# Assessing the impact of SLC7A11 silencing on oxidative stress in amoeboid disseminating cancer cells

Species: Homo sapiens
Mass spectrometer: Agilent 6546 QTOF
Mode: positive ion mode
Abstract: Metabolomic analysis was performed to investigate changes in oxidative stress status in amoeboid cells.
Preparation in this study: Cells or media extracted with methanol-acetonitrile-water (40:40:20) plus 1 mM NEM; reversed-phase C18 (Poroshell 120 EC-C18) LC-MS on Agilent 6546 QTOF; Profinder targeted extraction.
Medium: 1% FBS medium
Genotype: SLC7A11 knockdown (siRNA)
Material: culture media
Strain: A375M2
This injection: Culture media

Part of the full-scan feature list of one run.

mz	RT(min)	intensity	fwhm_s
434.033	10.81	1.1e4	6
1089.551	10.81	8.8e3	5
245.093	10.81	8.4e3	7
410.067	10.81	8.2e3	12
867.046	10.81	8.0e3	4
323.143	10.81	7.9e3	6
590.949	10.81	7.7e3	7
209.532	10.81	6.7e3	8
1089.300	10.81	6.6e3	4
283.148	10.81	6.1e3	4
1090.042	10.81	5.4e3	4
260.183	10.83	3.5e4	4
1083.558	10.83	8.2e3	4
368.119	10.83	7.4e3	4
872.043	10.83	6.3e3	4
109.942	10.83	5.7e3	4
537.146	10.85	2.6e4	5
497.154	10.85	8.8e3	5
803.456	10.88	9.5e3	6
1689.339	10.88	5.5e3	7
1677.960	10.90	5.9e3	9
1690.734	10.90	5.4e3	7
456.175	10.91	9.4e3	4
551.233	10.93	1.6e4	5
701.487	10.93	1.0e4	5
141.064	10.93	6.7e3	4
1664.145	10.93	5.7e3	9
1662.151	10.93	5.7e3	8
112.111	10.95	2.2e4	7
183.147	10.95	1.9e4	7
113.070	10.95	1.9e4	7
169.132	10.95	1.5e4	6
125.069	10.95	1.2e4	6
183.111	10.95	9.0e3	6
295.094	10.95	7.7e3	6
1690.080	10.95	5.9e3	9
1667.218	10.95	5.7e3	11
1672.434	10.96	6.6e3	7
1697.497	10.96	6.0e3	5
1684.790	10.96	5.5e3	9
1692.047	10.96	5.5e3	8
372.118	10.98	3.5e4	7
394.100	10.98	2.8e4	6
230.046	10.98	7.5e3	6
1670.431	10.98	6.7e3	10
1695.888	10.98	5.5e3	6
1684.203	10.98	5.4e3	8
348.113	11.00	1.3e4	7
1690.618	11.00	5.5e3	12
1675.471	11.00	5.5e3	9
537.146	11.01	1.9e4	7
497.153	11.01	7.8e3	6
1675.348	11.01	5.8e3	12
1639.669	11.01	5.4e3	10
1657.174	11.03	5.8e3	10
304.208	11.05	1.1e4	5
1687.371	11.05	5.5e3	10
158.959	11.10	1.4e4	16
274.093	11.10	9.3e3	17
456.174	11.11	9.0e3	4
102.924	11.11	8.7e3	15
568.967	11.11	7.1e3	11
390.877	11.11	6.7e3	14
478.157	11.11	5.4e3	4
196.905	11.13	3.2e4	14
118.919	11.13	2.3e4	13
440.143	11.13	1.6e4	10
841.035	11.13	1.2e4	5
1051.292	11.13	1.2e4	6
841.235	11.13	1.2e4	5
1051.043	11.13	1.0e4	6
399.022	11.13	9.8e3	12
116.940	11.13	9.7e3	11
261.018	11.13	9.0e3	15
337.078	11.13	8.5e3	5
176.969	11.13	8.2e3	15
841.442	11.13	7.6e3	7
1051.800	11.13	7.4e3	6
214.915	11.15	4.0e4	15
273.088	11.15	1.9e4	15
197.006	11.15	1.9e4	13
377.040	11.15	1.4e4	14
841.433	11.15	9.1e3	5
236.897	11.15	7.0e3	13
1050.791	11.15	5.4e3	5
462.124	11.15	5.3e3	9
273.164	11.16	1.9e4	9
393.006	11.16	1.5e4	15
549.108	11.18	2.1e4	6
311.143	11.18	1.4e4	5
527.126	11.18	6.8e3	4
1083.059	11.18	5.4e3	4
318.139	11.20	2.6e4	5
1082.551	11.20	8.7e3	6
866.243	11.20	7.9e3	7
1082.301	11.20	7.4e3	6
866.443	11.20	5.5e3	5
145.076	11.21	1.3e4	13
304.208	11.21	1.1e4	5
353.043	11.21	8.1e3	11
301.114	11.21	7.3e3	10
1082.817	11.21	7.3e3	6
628.232	11.23	1.0e4	8
745.111	11.23	5.4e3	9
374.110	11.25	2.6e4	5
202.029	11.25	1.5e4	9
606.252	11.25	1.3e4	8
120.079	11.25	9.0e3	11
329.058	11.25	7.7e3	9
682.226	11.25	6.1e3	5
903.188	11.25	5.8e3	5
901.728	11.25	5.7e3	6
235.105	11.26	2.5e4	8
257.087	11.26	2.5e4	9
112.020	11.26	2.1e4	9
104.051	11.26	2.0e4	9
567.020	11.26	2.0e4	11
307.107	11.26	1.5e4	10
291.113	11.26	1.4e4	9
176.068	11.26	1.3e4	10
1053.142	11.26	1.1e4	6
977.775	11.26	1.1e4	6
912.726	11.26	1.0e4	6
137.040	11.26	9.7e3	9
176.092	11.26	9.2e3	8
147.024	11.26	8.5e3	9
977.708	11.26	8.1e3	6
157.095	11.26	7.9e3	8
912.797	11.26	7.6e3	6
855.803	11.26	7.5e3	5
749.177	11.26	7.5e3	8
913.067	11.26	7.4e3	7
523.031	11.26	7.0e3	9
979.631	11.26	6.9e3	5
257.125	11.26	6.9e3	8
1054.687	11.26	6.4e3	7
1057.293	11.26	6.3e3	11
979.564	11.26	6.2e3	4
1052.984	11.26	6.1e3	6
655.189	11.26	6.1e3	4
914.327	11.26	5.8e3	4
287.115	11.26	5.8e3	8
231.146	11.28	3.2e4	9
705.216	11.28	3.1e4	7
220.040	11.28	2.8e4	9
661.227	11.28	2.4e4	6
292.096	11.28	2.2e4	9
199.082	11.28	2.0e4	9
391.066	11.28	1.8e4	9
159.089	11.28	1.8e4	9
194.078	11.28	1.8e4	11
111.090	11.28	1.6e4	9
203.079	11.28	1.6e4	10
743.163	11.28	1.6e4	8
235.072	11.28	1.5e4	10
162.089	11.28	1.5e4	9
194.061	11.28	1.4e4	9
977.848	11.28	1.3e4	6
192.045	11.28	1.2e4	8
103.053	11.28	1.2e4	10
977.991	11.28	1.2e4	5
139.085	11.28	1.1e4	9
978.065	11.28	1.1e4	5
218.045	11.28	1.1e4	9
142.030	11.28	1.1e4	10
178.084	11.28	1.0e4	10
912.658	11.28	9.6e3	5
912.926	11.28	9.6e3	5
230.138	11.28	9.4e3	9
1140.650	11.28	9.3e3	4
699.174	11.28	9.2e3	7
1053.217	11.28	9.2e3	6
273.051	11.28	9.2e3	9
919.124	11.28	9.0e3	9
234.109	11.28	8.7e3	9
158.056	11.28	7.9e3	8
977.635	11.28	7.6e3	4
1140.820	11.28	7.1e3	4
115.020	11.28	7.1e3	9
1095.266	11.28	7.1e3	6
979.488	11.28	7.0e3	5
289.097	11.28	6.7e3	9
977.929	11.28	6.4e3	5
855.867	11.28	6.2e3	7
1053.300	11.28	6.2e3	7
855.678	11.28	6.0e3	5
1054.994	11.28	5.6e3	6
1142.487	11.28	5.5e3	4
239.076	11.30	1.2e4	8
229.130	11.30	1.1e4	8
397.075	11.30	1.1e4	11
216.060	11.30	1.0e4	8
855.737	11.30	9.9e3	4
213.097	11.30	9.4e3	7
113.106	11.30	8.3e3	7
914.191	11.30	8.0e3	5
172.040	11.30	7.8e3	9
1140.738	11.30	7.3e3	5
117.065	11.30	7.0e3	8
175.069	11.30	6.6e3	8
